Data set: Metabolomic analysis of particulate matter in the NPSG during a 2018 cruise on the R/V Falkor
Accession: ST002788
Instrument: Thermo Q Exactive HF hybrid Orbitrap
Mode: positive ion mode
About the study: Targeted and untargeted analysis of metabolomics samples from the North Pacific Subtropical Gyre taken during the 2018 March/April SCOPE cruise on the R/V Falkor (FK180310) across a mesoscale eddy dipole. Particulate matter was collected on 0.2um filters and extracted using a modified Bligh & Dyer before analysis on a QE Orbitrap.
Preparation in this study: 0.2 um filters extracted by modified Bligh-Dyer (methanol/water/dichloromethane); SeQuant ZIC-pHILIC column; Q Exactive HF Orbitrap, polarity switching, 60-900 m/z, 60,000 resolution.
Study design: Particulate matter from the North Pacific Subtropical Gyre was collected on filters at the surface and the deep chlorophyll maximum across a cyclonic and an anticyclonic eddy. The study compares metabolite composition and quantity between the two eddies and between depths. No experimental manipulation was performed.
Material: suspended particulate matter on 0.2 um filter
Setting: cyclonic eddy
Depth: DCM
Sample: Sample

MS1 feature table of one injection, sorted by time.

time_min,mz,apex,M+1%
7.13,147.984,5.7e4,-
7.13,284.927,5.6e4,-
7.13,188.942,5.1e4,-
7.13,387.200,4.6e4,-
7.13,127.140,4.4e4,-
7.14,198.124,1.6e5,-
7.14,96.958,5.3e4,-
7.14,279.159,4.6e4,-
7.14,200.128,4.0e4,-
7.16,127.112,8.2e4,-
7.16,411.990,5.9e4,-
7.19,160.133,1.1e5,-
7.20,396.223,4.6e4,-
7.22,335.190,6.2e4,-
7.22,281.138,5.3e4,-
7.23,200.092,4.4e4,-
7.25,90.056,7.2e4,-
7.25,244.118,6.0e4,-
7.25,137.133,5.0e4,-
7.25,158.027,4.9e4,-
7.25,244.191,4.3e4,-
7.25,97.102,4.0e4,-
7.26,346.186,5.9e4,-
7.28,172.116,7.9e4,-
7.28,124.004,7.6e4,-
7.28,248.860,5.5e4,-
7.28,250.858,4.9e4,-
7.28,88.040,4.9e4,-
7.28,448.255,4.7e4,-
7.28,319.195,4.6e4,-
7.28,265.143,4.4e4,-
7.28,102.128,4.3e4,-
7.29,178.108,1.0e5,-
7.29,239.089,6.4e4,-
7.29,313.126,6.1e4,-
7.29,315.143,5.5e4,-
7.29,274.201,5.0e4,-
7.29,259.154,4.6e4,-
7.29,170.081,4.3e4,-
7.31,188.092,5.6e4,-
7.31,300.181,5.3e4,-
7.31,156.079,4.4e4,-
7.31,399.200,4.2e4,-
7.32,173.081,7.1e4,-
7.32,338.181,4.5e4,-
7.34,203.092,7.9e4,-
7.34,237.112,5.4e4,-
7.34,243.159,5.4e4,-
7.34,269.100,4.3e4,-
7.34,85.029,4.2e4,-
7.36,196.097,9.2e4,-
7.36,122.105,5.4e4,-
7.36,152.082,5.4e4,-
7.36,142.086,5.3e4,-
7.36,140.079,5.0e4,-
7.37,126.103,6.4e4,-
7.37,113.071,5.8e4,-
7.37,115.087,4.9e4,-
7.37,310.311,4.9e4,-
7.37,101.071,4.8e4,-
7.37,317.160,4.6e4,-
7.37,197.009,4.0e4,-
7.39,87.056,6.4e4,-
7.39,313.996,6.2e4,-
7.39,164.101,5.7e4,-
7.39,103.087,5.5e4,-
7.39,355.174,4.4e4,-
7.39,167.118,4.1e4,-
7.39,142.055,4.0e4,-
7.40,194.118,2.6e5,-
7.40,181.128,2.3e5,-
7.40,158.118,2.2e5,-
7.40,366.052,7.1e4,-
7.40,118.123,5.8e4,-
7.40,154.050,4.9e4,-
7.40,299.185,4.8e4,-
7.40,274.129,4.7e4,-
7.40,200.092,4.4e4,-
7.43,136.022,4.1e4,-
7.48,76.103,7.3e4,-
7.48,200.128,4.5e4,-
7.48,124.112,4.4e4,-
7.49,124.118,2.1e5,-
7.49,60.065,5.7e4,-
7.49,404.228,4.9e4,-
7.49,117.103,4.4e4,-
7.51,373.094,1.1e5,-
7.51,187.144,6.9e4,-
7.51,257.102,5.9e4,-
7.52,176.128,1.6e5,-
7.52,241.960,8.6e4,-
7.52,228.982,8.4e4,-
7.52,349.744,4.2e4,-
7.52,448.255,4.1e4,-
7.52,330.191,4.0e4,-
7.52,221.154,4.0e4,-
7.52,265.143,3.8e4,-
7.54,229.978,8.9e4,-
7.54,182.045,6.8e4,-
7.54,242.880,5.5e4,-
7.54,273.170,5.4e4,-
7.54,202.932,5.1e4,-
7.54,169.097,4.9e4,-
7.54,404.265,3.9e4,-
7.55,202.967,1.0e5,-
7.55,243.958,7.8e4,-
7.55,200.934,5.6e4,-
7.55,290.860,4.8e4,-
7.55,101.080,4.7e4,-
7.55,140.071,4.7e4,-
7.55,295.153,4.5e4,-
7.55,183.922,4.1e4,-
7.57,283.907,1.1e5,-
7.57,288.862,7.4e4,-
7.57,285.905,6.2e4,-
7.57,281.909,5.7e4,-
7.57,149.060,5.6e4,-
7.57,119.069,4.9e4,-
7.57,344.207,4.9e4,-
7.57,378.249,4.4e4,-
7.57,216.086,4.2e4,-
7.58,204.965,1.2e5,-
7.58,169.069,5.6e4,-
7.58,226.947,5.1e4,-
7.58,286.865,3.8e4,-
7.60,186.954,2.9e5,-
7.60,184.956,2.7e5,-
7.60,165.924,4.4e4,-
7.62,102.128,5.4e4,-
7.62,123.007,5.1e4,-
7.62,310.186,4.8e4,-
7.62,83.086,4.1e4,-
7.62,116.119,3.7e4,-
7.65,120.973,5.8e4,-
7.65,167.922,4.9e4,-
7.65,224.949,4.8e4,-
7.65,188.952,3.7e4,-
7.66,187.108,5.8e4,-
7.66,351.742,4.5e4,-
7.68,228.131,5.4e4,-
7.69,226.983,8.0e4,-
7.69,300.181,4.5e4,-
7.69,259.154,4.4e4,-
7.69,71.050,4.3e4,-
7.71,190.144,6.4e4,-
7.71,198.089,5.2e4,-
7.71,117.103,4.1e4,-
7.72,130.050,6.0e4,-
7.72,102.067,4.0e4,-
7.74,153.102,4.5e4,-
7.74,153.066,4.1e4,-
7.75,84.012,8.5e4,-
7.75,136.076,7.0e4,-
7.75,197.009,5.2e4,-
7.75,168.044,4.4e4,-
7.75,198.113,4.4e4,-
7.75,126.092,4.2e4,-
7.75,227.148,3.8e4,-
7.75,233.915,3.6e4,-
7.77,337.206,4.9e4,-
7.77,239.089,4.1e4,-
7.78,220.118,7.9e4,-
7.78,172.133,6.8e4,-
7.78,182.094,6.3e4,-
7.78,183.029,6.0e4,-
7.78,310.311,5.9e4,-
7.78,102.022,5.5e4,-
7.78,159.117,4.5e4,-
7.78,308.207,4.1e4,-
7.80,146.081,2.2e5,-
7.80,142.052,1.7e5,-
7.80,152.074,9.9e4,-
7.80,84.056,5.8e4,-
7.80,272.186,5.3e4,-
7.80,289.165,5.0e4,-
7.80,85.029,4.9e4,-
7.80,274.201,4.5e4,-
7.80,225.021,4.1e4,-
7.80,148.097,3.9e4,-
7.80,301.127,3.8e4,-
7.81,83.015,6.9e4,-
7.83,166.046,2.9e5,-
7.83,161.063,1.4e5,-
7.83,226.144,5.0e4,-
7.83,256.264,4.3e4,-
7.83,358.223,4.2e4,-
7.83,110.069,4.1e4,-
7.83,174.076,3.7e4,-
7.85,161.133,4.4e4,-
7.85,330.191,4.2e4,-
7.86,181.031,2.0e5,-
7.86,180.045,9.3e4,-
7.86,157.122,4.0e4,-
7.88,344.207,4.1e4,-
7.88,378.249,4.0e4,-
7.89,125.045,6.7e4,-
7.89,205.122,3.9e4,-
7.91,176.092,7.4e4,-
7.91,124.038,5.6e4,-
7.91,285.030,5.3e4,-
